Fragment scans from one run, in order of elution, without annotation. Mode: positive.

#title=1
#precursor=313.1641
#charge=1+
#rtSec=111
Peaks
54.9451 ... 79
56.9571 ... 2
72.9291 ... 2
79.0490 ... 6
81.1151 ... 47
91.0701 ... 63
91.9660 ... 37
99.0160 ... 10
100.0011 ... 2
148.9970 ... 29
149.9801 ... 17
153.0940 ... 5
225.0700 ... 100
225.9880 ... 5

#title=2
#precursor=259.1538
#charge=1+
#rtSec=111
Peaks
54.9270 ... 37
57.0430 ... 22
69.0160 ... 35
86.0511 ... 32
99.0521 ... 66
100.9071 ... 35
111.0240 ... 40
121.0710 ... 25
129.0010 ... 46
135.0460 ... 25
141.0251 ... 22
147.0391 ... 24
156.8230 ... 21
158.9581 ... 100
166.9501 ... 25
175.0670 ... 35
182.9620 ... 37
197.0551 ... 39
212.9511 ... 55
215.0071 ... 100
217.0720 ... 29
241.1480 ... 34

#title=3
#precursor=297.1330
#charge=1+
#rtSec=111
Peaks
54.9300 ... 20
55.9201 ... 10
56.9950 ... 10
69.0400 ... 7
73.0020 ... 13
81.0660 ... 19
83.0831 ... 15
88.0421 ... 17
90.9130 ... 23
91.8630 ... 7
98.8631 ... 14
181.9571 ... 18
226.0980 ... 38
226.9120 ... 28
227.2630 ... 11
227.9480 ... 100
228.9711 ... 10
229.9630 ... 19
263.2391 ... 22
282.1050 ... 11
283.8690 ... 14
284.2350 ... 7

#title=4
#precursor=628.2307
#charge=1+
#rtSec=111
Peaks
151.0081 ... 15
167.9610 ... 14
220.7981 ... 38
223.0570 ... 44
224.0580 ... 23
225.2110 ... 91
226.0400 ... 20
227.1600 ... 100
239.0281 ... 43
240.1651 ... 25
240.9320 ... 76
297.0481 ... 35
299.0881 ... 17
300.7500 ... 22
301.2160 ... 54
301.9781 ... 28
355.0710 ... 69
370.9600 ... 33
372.0050 ... 29
403.9950 ... 13
536.3250 ... 13
557.2141 ... 18

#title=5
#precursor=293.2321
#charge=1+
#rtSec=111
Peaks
56.9400 ... 8
58.8970 ... 18
94.9500 ... 4
97.0131 ... 5
101.1180 ... 100
109.0751 ... 11
111.0651 ... 4
121.0610 ... 7
123.0870 ... 11
135.1590 ... 8
137.0931 ... 5
148.9621 ... 25
153.0371 ... 5
163.1270 ... 5
181.1060 ... 4
198.9200 ... 4
205.0130 ... 5
219.2440 ... 5
233.0821 ... 5
237.0440 ... 6
257.0451 ... 9
275.2550 ... 13

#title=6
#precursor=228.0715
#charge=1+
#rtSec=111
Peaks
54.9780 ... 100
55.9221 ... 39
57.0250 ... 18
59.9730 ... 14
67.0540 ... 7
69.0421 ... 9
71.0740 ... 7
73.0080 ... 23
74.0040 ... 9
83.0630 ... 30
84.0930 ... 34
88.0420 ... 18
92.9711 ... 4
95.0010 ... 17
98.9670 ... 4
109.0741 ... 7
111.1141 ... 5
120.8951 ... 4
123.0301 ... 5
127.0640 ... 4
200.0311 ... 9
209.9830 ... 7

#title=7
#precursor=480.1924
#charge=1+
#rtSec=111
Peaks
83.9790 ... 22
150.0780 ... 36
150.8950 ... 27
223.0251 ... 100
224.7700 ... 25
225.1630 ... 82
226.0330 ... 34
227.2010 ... 60
228.8411 ... 25
240.8400 ... 51
259.1771 ... 28
298.0881 ... 45
299.1270 ... 43
301.0130 ... 90
302.0340 ... 34
302.8100 ... 25
303.2180 ... 80
371.0120 ... 65
372.8230 ... 46
373.1380 ... 32
445.3010 ... 28
462.7310 ... 22

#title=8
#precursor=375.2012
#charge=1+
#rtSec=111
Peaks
73.0420 ... 21
74.9690 ... 11
90.9810 ... 27
95.1110 ... 14
99.0060 ... 100
108.0940 ... 17
108.9630 ... 16
149.0940 ... 11
183.9900 ... 10
210.9470 ... 10
235.2421 ... 9
240.9980 ... 11
252.0120 ... 12
253.9421 ... 35
285.0980 ... 9
286.9180 ... 10
288.1350 ... 26
289.0961 ... 12
328.9491 ... 13
347.1451 ... 11
356.8720 ... 16
357.1910 ... 20

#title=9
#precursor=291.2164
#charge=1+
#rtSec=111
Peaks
56.9701 ... 85
58.9701 ... 63
74.0480 ... 39
89.1031 ... 47
95.1211 ... 37
122.0640 ... 27
123.0780 ... 44
137.1601 ... 26
162.8870 ... 51
180.2281 ... 44
184.0470 ... 42
198.2050 ... 100
214.2661 ... 49
217.0911 ... 26
217.9870 ... 28
236.2130 ... 57
246.2020 ... 81
250.1831 ... 26
257.2890 ... 31
273.7570 ... 45
274.0770 ... 25
275.3451 ... 43

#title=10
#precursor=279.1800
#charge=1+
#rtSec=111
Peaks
57.0050 ... 17
58.0751 ... 6
58.9450 ... 5
59.8960 ... 6
86.9810 ... 3
97.0951 ... 2
101.0121 ... 8
131.9210 ... 2
136.1461 ... 3
149.0780 ... 100
150.0220 ... 78
205.2320 ... 3
207.0140 ... 12
220.1980 ... 3
221.0610 ... 4
262.1080 ... 2

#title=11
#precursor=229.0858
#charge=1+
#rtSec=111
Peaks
54.9630 ... 10
56.9010 ... 2
68.9891 ... 14
73.0760 ... 2
83.0500 ... 3
96.9171 ... 3
100.1060 ... 100
100.9890 ... 3
105.1160 ... 3
108.1020 ... 27
114.0300 ... 11
115.0400 ... 11
123.0581 ... 2
142.1140 ... 2
150.8890 ... 3

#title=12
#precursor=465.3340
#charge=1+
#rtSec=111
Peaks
70.9701 ... 11
90.9360 ... 22
93.0510 ... 19
137.0791 ... 9
149.1270 ... 14
167.0721 ... 9
171.0761 ... 12
185.0951 ... 11
223.1830 ... 11
224.0510 ... 12
285.0950 ... 10
337.0230 ... 10
343.0081 ... 17
344.2290 ... 37
360.0710 ... 19
360.9720 ... 27
361.8871 ... 100
362.2740 ... 26
365.0000 ... 9
430.2151 ... 10
432.1020 ... 54
448.1420 ... 10

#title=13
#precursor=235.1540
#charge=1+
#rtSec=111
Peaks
42.9610 ... 3
57.0080 ... 100
81.0781 ... 3
93.1140 ... 2
95.0020 ... 5
101.0200 ... 5
104.9620 ... 3
107.0411 ... 3
108.9651 ... 3
111.0600 ... 3
122.9701 ... 7
133.0470 ... 3
135.1150 ... 4
147.0540 ... 4
161.0531 ... 4
163.0621 ... 3
173.1510 ... 4
174.0311 ... 4
175.0350 ... 6
177.0820 ... 4
179.1201 ... 91
217.0491 ... 6

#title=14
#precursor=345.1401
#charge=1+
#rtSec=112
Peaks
81.9781 ... 13
97.0070 ... 14
98.9830 ... 9
100.9751 ... 6
109.0990 ... 7
120.9061 ... 7
133.0980 ... 7
148.9980 ... 8
154.9120 ... 9
161.1140 ... 8
165.1981 ... 8
175.1831 ... 15
186.9301 ... 8
203.9930 ... 24
213.1150 ... 9
222.1070 ... 100
254.9621 ... 10
257.0701 ... 14
273.8931 ... 7
286.9041 ... 6
327.1360 ... 17
328.1461 ... 10

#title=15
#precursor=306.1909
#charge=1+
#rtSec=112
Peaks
57.9380 ... 6
73.0461 ... 16
81.0250 ... 4
87.9740 ... 14
99.0600 ... 100
114.9350 ... 4
138.8590 ... 7
143.0071 ... 4
146.8540 ... 4
163.9841 ... 12
164.9000 ... 8
171.1420 ... 5
180.1051 ... 5
197.9211 ... 6
200.1940 ... 5
220.1601 ... 5
236.7890 ... 6
237.7320 ... 4
278.1480 ... 4
286.0800 ... 4
287.7760 ... 11
288.1891 ... 10

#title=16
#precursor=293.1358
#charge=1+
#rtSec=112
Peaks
57.0410 ... 11
70.9480 ... 5
83.0200 ... 7
86.9961 ... 4
92.9870 ... 6
94.9920 ... 6
101.0580 ... 100
102.1300 ... 3
107.1361 ... 6
109.0501 ... 9
111.0500 ... 5
121.1161 ... 5
122.9930 ... 12
136.9660 ... 4
145.1540 ... 8
148.9761 ... 22
153.0110 ... 4
193.1290 ... 4
209.0441 ... 8
236.8720 ... 6
247.0980 ... 6
275.1161 ... 11

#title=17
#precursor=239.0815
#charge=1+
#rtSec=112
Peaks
56.9321 ... 20
68.9811 ... 6
70.9891 ... 7
73.0110 ... 36
80.9641 ... 9
89.0421 ... 24
91.0050 ... 58
95.1310 ... 14
96.9191 ... 7
105.0390 ... 16
108.9980 ... 9
122.9960 ... 17
133.1210 ... 9
149.1111 ... 9
161.1511 ... 6
163.0381 ... 12
165.0580 ... 9
179.0890 ... 5
182.9890 ... 8
197.0450 ... 6
221.1301 ... 100
222.0640 ... 6

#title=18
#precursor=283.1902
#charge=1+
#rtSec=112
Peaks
54.9180 ... 10
88.0881 ... 38
142.0650 ... 100

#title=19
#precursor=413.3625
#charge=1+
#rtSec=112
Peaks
56.9440 ... 14
82.9060 ... 9
85.0630 ... 48
100.0730 ... 9
100.8920 ... 12
111.0111 ... 20
123.0380 ... 11
129.0110 ... 52
155.9890 ... 8
170.9060 ... 16
203.1780 ... 22
243.0700 ... 7
268.1970 ... 9
271.2760 ... 16
273.1780 ... 7
301.1230 ... 100
313.1660 ... 7
332.1211 ... 10
332.8320 ... 9
353.4040 ... 7
385.0881 ... 14
395.2420 ... 8

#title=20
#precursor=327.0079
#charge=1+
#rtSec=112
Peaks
56.9780 ... 5
73.0540 ... 9
85.0491 ... 6
88.9521 ... 3
90.9840 ... 9
95.0370 ... 4
99.0100 ... 23
125.1140 ... 3
154.0360 ... 6
180.0231 ... 4
191.1650 ... 3
221.0560 ... 83
225.0160 ... 21
227.0890 ... 3
229.0440 ... 5
233.1800 ... 6
233.9850 ... 7
238.0720 ... 3
239.0441 ... 100
239.9851 ... 3
282.0380 ... 4
299.8481 ... 3

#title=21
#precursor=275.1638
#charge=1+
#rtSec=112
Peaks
57.0360 ... 77
90.9840 ... 32
93.0501 ... 34
95.0901 ... 54
107.0470 ... 37
109.0670 ... 52
112.8650 ... 32
121.1050 ... 56
123.0730 ... 80
131.0710 ... 49
132.9351 ... 50
135.0240 ... 47
149.0511 ... 36
151.0480 ... 50
159.1200 ... 43
173.0850 ... 42
191.1520 ... 33
200.8501 ... 44
205.1130 ... 39
214.9290 ... 35
233.0311 ... 57
257.1090 ... 100

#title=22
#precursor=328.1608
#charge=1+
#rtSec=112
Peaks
56.8930 ... 3
91.0240 ... 3
98.9420 ... 100
128.9730 ... 4
137.0130 ... 4
175.0050 ... 12
177.0920 ... 3
216.8750 ... 2
221.0611 ... 3
222.0960 ... 12
225.1840 ... 2
225.8690 ... 3
226.2020 ... 3
239.1090 ... 4
240.0020 ... 14

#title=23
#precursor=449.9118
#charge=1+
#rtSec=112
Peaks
91.0021 ... 51
98.9940 ... 100
178.9630 ... 28
207.2101 ... 20
208.8581 ... 64
210.2460 ... 16
210.8261 ... 80
212.1960 ... 17
223.2590 ... 20
227.0220 ... 16
267.0100 ... 16
317.9170 ... 15
320.9061 ... 35
322.8111 ... 38
323.3950 ... 18
326.9510 ... 18
339.7180 ... 13
351.2230 ... 14
355.0150 ... 78
415.0621 ... 37
430.9870 ... 17
433.1790 ... 16

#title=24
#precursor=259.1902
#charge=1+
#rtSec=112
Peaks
54.9291 ... 36
95.0820 ... 13
101.0361 ... 10
109.1500 ... 11
111.0811 ... 28
112.0161 ... 9
113.0670 ... 100
123.1510 ... 13
125.9230 ... 12
130.1161 ... 10
134.1080 ... 9
136.9960 ... 10
155.1020 ... 13
157.9090 ... 12
170.9901 ... 13
172.0151 ... 12
184.9031 ... 13
186.1970 ... 21
202.0611 ... 14
207.2321 ... 9
215.9880 ... 16
242.1300 ... 8

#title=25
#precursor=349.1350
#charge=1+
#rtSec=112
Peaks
56.9530 ... 22
80.9950 ... 10
95.9770 ... 5
98.9260 ... 10
109.0881 ... 6
115.0520 ... 5
119.0000 ... 17
120.8750 ... 6
125.8650 ... 5
137.1591 ... 5
144.9281 ... 5
147.0910 ... 100
149.0040 ... 21
163.1100 ... 4
218.8960 ... 8
229.0750 ... 82
230.7920 ... 5
232.9531 ... 5
271.0150 ... 8
331.1160 ... 11
332.1000 ... 11
334.3331 ... 5

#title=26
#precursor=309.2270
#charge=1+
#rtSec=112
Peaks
57.0140 ... 5
72.9480 ... 17
83.0281 ... 3
90.9840 ... 17
97.0530 ... 2
221.0780 ... 68
223.0940 ... 2
225.0570 ... 38
226.9690 ... 6
238.1050 ... 3
239.0350 ... 100
293.1490 ... 3

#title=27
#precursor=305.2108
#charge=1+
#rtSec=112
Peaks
68.9900 ... 16
95.1150 ... 17
107.1320 ... 11
109.0840 ... 19
111.0590 ... 34
112.1320 ... 34
113.9580 ... 15
121.1571 ... 18
147.1521 ... 19
149.0061 ... 14
160.9861 ... 20
163.1120 ... 30
163.9881 ... 100
165.1010 ... 12
175.1630 ... 17
177.1011 ... 11
227.1351 ... 16
231.1860 ... 13
245.1460 ... 18
259.2321 ... 20
269.1800 ... 17
287.0651 ... 34

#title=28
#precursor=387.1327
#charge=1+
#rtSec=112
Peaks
73.0401 ... 18
91.0260 ... 18
148.9590 ... 23
149.9470 ... 7
151.0091 ... 11
166.9580 ... 22
168.9740 ... 12
221.1100 ... 28
222.2010 ... 11
223.1450 ... 41
225.0420 ... 58
226.0080 ... 22
227.0511 ... 100
229.0390 ... 16
239.0100 ... 36
240.1050 ... 11
241.1071 ... 36
283.0280 ... 11
284.9090 ... 7
297.0500 ... 23
298.9861 ... 14
301.0050 ... 30

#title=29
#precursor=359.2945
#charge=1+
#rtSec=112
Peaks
54.9730 ... 8
72.9930 ... 8
81.0541 ... 3
91.0820 ... 8
99.0141 ... 100
100.0280 ... 41
108.0210 ... 2
136.9911 ... 3
177.0350 ... 4
225.0050 ... 2
226.1150 ... 7
238.0390 ... 4
269.0760 ... 4
270.1100 ... 15
325.0041 ... 3
340.7850 ... 5
341.2440 ... 3
342.9470 ... 2

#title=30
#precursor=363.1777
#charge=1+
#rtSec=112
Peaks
57.0381 ... 34
98.9421 ... 3
99.9721 ... 3
148.9610 ... 100
251.0780 ... 7
317.0721 ... 4
345.0540 ... 3

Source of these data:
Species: Homo sapiens
MS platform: Orbitrap Eclipse
Sample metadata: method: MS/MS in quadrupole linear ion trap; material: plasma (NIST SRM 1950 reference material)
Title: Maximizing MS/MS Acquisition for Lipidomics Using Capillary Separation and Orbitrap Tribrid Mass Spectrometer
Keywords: lipidomics, nanoLC, tribrid instrument
Accession: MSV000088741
